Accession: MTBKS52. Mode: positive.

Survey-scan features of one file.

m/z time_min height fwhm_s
125.975 15.35 1.6e1 5
144.984 15.36 6.5e1 38
526.531 15.36 3.1e1 5
146.985 15.36 2.5e1 21
536.514 15.37 5.0e1 8
422.351 15.37 1.9e1 8
122.968 15.37 1.8e1 4
506.471 15.37 1.8e1 2
690.667 15.37 1.7e1 5
927.241 15.37 1.6e1 5
286.902 15.37 1.5e1 5
580.587 15.37 3.7e1 6
515.361 15.37 2.5e1 4
428.313 15.37 2.1e1 4
427.300 15.38 6.9e1 5
592.575 15.38 3.5e1 4
568.589 15.38 3.2e1 5
270.276 15.38 2.9e1 4
112.968 15.38 2.1e1 3
549.524 15.38 1.9e1 7
521.490 15.38 1.5e1 8
100.012 15.39 6.5e1 49
568.574 15.39 3.5e1 7
634.624 15.39 2.4e1 5
616.593 15.39 2.4e1 4
492.455 15.39 1.9e1 6
588.545 15.40 3.8e1 7
540.548 15.40 3.5e1 14
648.652 15.40 2.9e1 5
471.328 15.40 2.8e1 6
539.542 15.40 2.2e1 11
687.678 15.40 1.6e1 3
698.650 15.40 1.5e1 5
287.891 15.41 3.2e1 16
526.541 15.41 3.2e1 11
146.982 15.41 3.2e1 16
520.483 15.41 3.1e1 14
646.637 15.41 2.6e1 4
600.541 15.41 2.5e1 3
246.867 15.41 2.0e1 6
273.167 15.41 1.8e1 5
540.221 15.41 1.8e1 4
518.469 15.41 1.6e1 6
124.964 15.41 1.6e1 6
550.533 15.42 4.9e1 14
536.522 15.42 4.2e1 5
604.586 15.42 4.2e1 12
532.480 15.42 2.5e1 7
245.878 15.42 2.4e1 8
498.497 15.42 2.4e1 5
660.650 15.42 2.2e1 5
258.887 15.42 2.2e1 4
467.281 15.42 2.0e1 6
549.515 15.42 1.8e1 4
527.538 15.42 1.7e1 6
447.254 15.42 1.6e1 6
337.278 15.42 1.5e1 7
494.814 15.42 2.6e1 4
662.666 15.42 2.2e1 4
509.497 15.42 1.6e1 3
159.970 15.42 1.6e1 10
567.563 15.43 2.6e1 5
652.679 15.43 1.6e1 7
651.678 15.43 1.5e1 4
128.954 15.44 2.2e1 15
637.637 15.44 2.0e1 11
482.465 15.45 2.2e1 6
572.520 15.45 2.1e1 10
117.961 15.45 1.9e1 8
511.503 15.45 1.8e1 13
927.231 15.45 1.7e1 13
522.499 15.46 4.2e1 4
109.022 15.46 1.6e1 9
603.572 15.46 1.6e1 4
590.562 15.47 3.6e1 4
496.484 15.47 3.4e1 17
596.620 15.47 2.4e1 7
539.547 15.47 1.8e1 5
635.641 15.47 1.7e1 5
453.790 15.48 4.3e1 3
535.502 15.48 2.1e1 4
501.385 15.48 1.5e1 4
546.499 15.48 2.9e1 8
600.554 15.48 2.2e1 5
595.590 15.48 2.2e1 6
633.624 15.48 1.8e1 9
530.479 15.48 1.8e1 13
468.456 15.48 1.5e1 4
556.581 15.48 1.5e1 8
383.280 15.49 5.3e1 7
158.966 15.49 4.3e1 8
568.588 15.49 3.3e1 4
494.467 15.49 2.7e1 12
245.881 15.49 2.5e1 5
286.900 15.49 2.1e1 4
282.911 15.49 1.9e1 6
672.645 15.49 1.9e1 6
528.552 15.49 1.7e1 4
241.889 15.50 6.0e1 12
648.648 15.50 3.1e1 4
623.637 15.50 3.0e1 9
551.527 15.50 2.0e1 8
246.866 15.50 1.9e1 12
103.960 15.50 1.7e1 9
538.532 15.51 4.7e1 22
526.535 15.51 3.6e1 16
630.604 15.51 2.8e1 5
553.563 15.51 2.7e1 6
614.563 15.51 2.3e1 11
467.287 15.51 1.7e1 5
109.520 15.51 1.7e1 20
589.565 15.51 1.6e1 5
112.086 15.51 1.6e1 4
186.978 15.52 6.5e1 8
576.550 15.52 5.2e1 11
636.633 15.52 3.2e1 5
619.614 15.52 1.8e1 4
501.366 15.52 1.5e1 4
566.564 15.53 5.0e1 22
540.553 15.53 4.4e1 7
536.513 15.53 3.9e1 4
534.500 15.53 2.9e1 3
154.991 15.53 2.6e1 5
704.699 15.53 1.5e1 5
548.517 15.53 4.7e1 13
122.968 15.53 2.5e1 3
605.584 15.53 2.1e1 3
652.667 15.53 1.8e1 5
313.908 15.53 1.8e1 4
584.622 15.53 1.7e1 9
608.620 15.54 5.1e1 5
568.581 15.54 4.2e1 6
427.300 15.54 3.7e1 4
508.273 15.54 2.6e1 5
591.573 15.54 2.5e1 6
555.567 15.54 1.9e1 8
521.495 15.54 1.5e1 8
560.518 15.55 3.4e1 8
413.276 15.55 2.6e1 2
567.573 15.55 2.4e1 6
142.963 15.55 2.2e1 8
441.293 15.55 1.9e1 3
273.168 15.55 1.9e1 7
532.491 15.55 1.7e1 3
604.577 15.56 3.7e1 6
624.647 15.56 3.3e1 12
457.332 15.56 2.6e1 6
660.642 15.56 2.4e1 3
284.908 15.56 2.1e1 7
618.599 15.57 3.9e1 12
589.549 15.57 1.8e1 5
610.627 15.58 3.3e1 14
301.145 15.58 1.7e1 9
631.611 15.58 1.5e1 5
661.468 15.58 1.5e1 4
592.584 15.59 4.6e1 6
498.501 15.59 2.5e1 6
572.522 15.59 2.4e1 9
603.571 15.59 2.1e1 5
103.957 15.59 1.9e1 4
470.480 15.59 1.7e1 4
156.993 15.59 1.7e1 3
668.626 15.59 1.6e1 4
651.663 15.59 1.5e1 4
583.596 15.59 1.4e1 3
453.785 15.59 3.9e1 5
610.618 15.59 3.1e1 6
616.582 15.59 3.1e1 14
642.616 15.59 2.5e1 3
675.678 15.59 2.2e1 5
715.196 15.59 1.8e1 3
531.263 15.59 1.8e1 5
529.266 15.59 1.6e1 4
224.991 15.59 1.6e1 14
492.457 15.59 1.5e1 5
537.516 15.60 3.1e1 12
100.961 15.60 2.1e1 9
534.507 15.61 3.5e1 13
539.540 15.61 2.4e1 4
337.268 15.61 1.6e1 10
245.876 15.62 2.8e1 8
644.610 15.62 2.7e1 14
563.540 15.62 2.3e1 7
556.586 15.62 1.9e1 5
632.612 15.63 3.4e1 12
537.525 15.63 2.0e1 6
674.660 15.63 1.9e1 4
102.131 15.63 1.7e1 6
122.965 15.63 1.7e1 10
241.886 15.64 5.7e1 14
163.995 15.64 4.2e1 12
551.538 15.64 2.6e1 7
282.910 15.64 1.5e1 3
604.572 15.64 3.6e1 6
650.663 15.64 3.6e1 9
688.677 15.64 1.8e1 6
670.619 15.64 1.8e1 7
580.577 15.65 5.0e1 6
672.644 15.65 2.1e1 6
480.454 15.65 1.9e1 12
558.505 15.65 1.7e1 8
608.605 15.66 3.7e1 9
496.488 15.66 2.9e1 13
508.486 15.66 2.8e1 4
427.304 15.66 2.7e1 3
645.607 15.66 2.2e1 5
677.692 15.66 1.6e1 3
682.629 15.66 1.5e1 6
569.600 15.66 1.5e1 6
554.565 15.67 4.6e1 29
494.811 15.67 2.3e1 7
535.503 15.67 2.1e1 6
159.970 15.67 1.7e1 9
587.527 15.67 1.6e1 6
137.969 15.67 1.5e1 5
574.539 15.68 3.8e1 17
512.519 15.68 3.6e1 18
165.991 15.68 3.6e1 14
567.576 15.68 2.6e1 5
666.675 15.68 1.8e1 3
103.960 15.68 1.7e1 5
468.462 15.68 1.5e1 11
606.600 15.69 4.7e1 18
600.555 15.69 2.7e1 5
619.612 15.69 2.1e1 4
441.295 15.69 1.9e1 7
273.162 15.69 1.8e1 8
659.636 15.69 1.5e1 7
594.599 15.69 4.9e1 12
540.556 15.69 4.6e1 5
644.619 15.69 3.3e1 6
560.516 15.69 3.2e1 5
586.534 15.69 2.7e1 6
614.564 15.69 2.5e1 6
603.574 15.69 1.8e1 8
604.586 15.70 4.5e1 9
634.630 15.70 3.9e1 19
546.503 15.70 2.9e1 24
520.489 15.70 2.8e1 8
678.675 15.70 2.1e1 18
665.685 15.70 1.5e1 7
553.549 15.71 3.0e1 5
549.517 15.71 2.7e1 6
586.545 15.71 2.6e1 4
508.499 15.71 2.5e1 4
498.497 15.71 2.3e1 7
339.351 15.71 2.1e1 6
535.514 15.71 1.8e1 6
112.965 15.71 1.5e1 5
186.978 15.72 5.9e1 11
338.343 15.72 4.8e1 9
623.634 15.72 2.5e1 7
609.623 15.72 1.9e1 5
575.541 15.72 1.6e1 4
524.525 15.73 4.3e1 5
553.560 15.73 3.1e1 13
542.567 15.73 2.2e1 6
532.496 15.73 2.1e1 5
602.569 15.74 3.9e1 26
624.639 15.74 3.7e1 4
142.993 15.74 3.0e1 8
593.589 15.74 2.7e1 6
286.895 15.74 2.3e1 10
563.532 15.74 2.0e1 7
100.958 15.74 1.5e1 16
365.270 15.75 4.1e1 6
638.661 15.75 2.9e1 13
511.506 15.75 2.1e1 14
117.963 15.75 1.9e1 3
715.204 15.75 1.8e1 8
704.709 15.75 1.6e1 4
578.565 15.75 6.9e1 32
588.552 15.75 4.1e1 33
534.504 15.75 3.2e1 7
140.964 15.75 3.1e1 7
512.530 15.75 2.6e1 6
555.564 15.75 2.4e1 11
137.969 15.75 1.7e1 6
927.238 15.75 1.5e1 9
620.606 15.76 4.6e1 10
510.501 15.76 3.8e1 14
567.566 15.76 3.1e1 8
154.989 15.76 2.5e1 7
525.522 15.76 2.3e1 7
523.506 15.76 2.1e1 7
146.981 15.77 3.6e1 7
158.966 15.77 3.2e1 5
661.650 15.77 2.8e1 3
605.601 15.77 2.4e1 4
273.166 15.77 2.2e1 6
649.653 15.77 2.0e1 5
258.893 15.77 1.9e1 3
287.895 15.77 1.8e1 4
583.616 15.77 1.7e1 3
243.888 15.78 2.9e1 23
658.631 15.78 2.8e1 4
537.525 15.78 2.3e1 6
597.617 15.78 1.9e1 3
497.485 15.78 1.8e1 4
598.610 15.78 1.8e1 3
544.487 15.78 1.7e1 13
646.631 15.79 3.7e1 13
573.400 15.79 3.0e1 10
158.963 15.79 2.9e1 9
246.870 15.79 2.1e1 5
538.536 15.80 5.8e1 31
485.347 15.80 4.9e1 3
568.574 15.80 4.3e1 5
163.992 15.80 4.3e1 19
632.622 15.80 3.8e1 8
636.654 15.80 3.7e1 5
560.521 15.80 3.2e1 17
110.522 15.80 2.3e1 4
102.130 15.80 1.8e1 7
287.888 15.80 1.5e1 6
554.560 15.80 5.0e1 5
610.635 15.80 3.7e1 9
577.553 15.80 2.5e1 27
572.525 15.80 2.5e1 12
674.652 15.80 2.3e1 4
604.577 15.81 5.2e1 4
630.591 15.81 3.7e1 5
551.536 15.81 3.1e1 8
498.507 15.81 2.4e1 15
520.498 15.81 1.7e1 3
580.578 15.82 5.8e1 5
548.514 15.82 3.6e1 4
600.551 15.82 3.0e1 6
243.884 15.82 2.9e1 7
494.456 15.82 2.4e1 8
103.958 15.82 2.3e1 6
498.127 15.82 1.9e1 4
619.594 15.82 1.9e1 4
215.127 15.82 1.7e1 13
654.622 15.82 1.7e1 6
245.880 15.82 1.5e1 2
352.195 15.83 6.6e1 4
540.548 15.83 4.6e1 22
529.370 15.83 4.4e1 8
379.163 15.83 2.7e1 3
524.418 15.83 2.1e1 3
396.224 15.83 2.0e1 5
633.606 15.83 2.0e1 8
552.547 15.84 6.8e1 12
637.644 15.84 2.3e1 12
515.127 15.84 2.3e1 3
561.524 15.84 1.9e1 4
536.520 15.85 5.2e1 35
526.538 15.85 3.8e1 16
586.531 15.85 2.5e1 7
1167.666 15.85 1.7e1 6
284.913 15.85 1.6e1 10
566.561 15.86 6.9e1 3
608.614 15.86 5.8e1 19
568.584 15.86 4.7e1 13
520.489 15.86 2.9e1 5
664.666 15.86 2.4e1 6
623.633 15.86 2.4e1 11
110.519 15.86 2.3e1 23
486.355 15.86 1.6e1 4
492.450 15.86 1.5e1 3
562.535 15.86 5.5e1 45
618.597 15.86 5.0e1 5
548.525 15.86 4.1e1 3
581.578 15.86 3.1e1 5
529.246 15.86 1.7e1 5
592.578 15.87 6.3e1 7
590.567 15.87 6.1e1 50
579.564 15.87 3.0e1 3
443.333 15.87 2.1e1 4
621.439 15.87 2.0e1 8
928.259 15.87 1.7e1 3
594.600 15.88 6.6e1 25
634.635 15.88 4.8e1 15
610.623 15.88 4.1e1 4
223.987 15.88 3.9e1 5
534.504 15.88 3.6e1 21
512.526 15.88 2.9e1 8
674.665 15.88 2.2e1 4
539.538 15.88 2.1e1 5
470.473 15.88 1.8e1 7
514.536 15.88 1.7e1 4
500.518 15.88 1.5e1 10
580.586 15.89 6.5e1 24
524.515 15.89 4.4e1 6
638.668 15.89 3.1e1 6
508.485 15.89 2.9e1 12
537.515 15.89 2.0e1 7
436.374 15.89 1.9e1 4
485.346 15.90 6.1e1 9
582.599 15.90 4.6e1 11
644.610 15.90 3.2e1 9
686.663 15.90 2.4e1 10
609.617 15.90 2.3e1 3
633.622 15.90 2.0e1 5
584.599 15.90 2.0e1 4
583.610 15.90 1.9e1 7
568.576 15.91 5.0e1 15
522.501 15.91 4.2e1 8
658.631 15.91 3.2e1 7
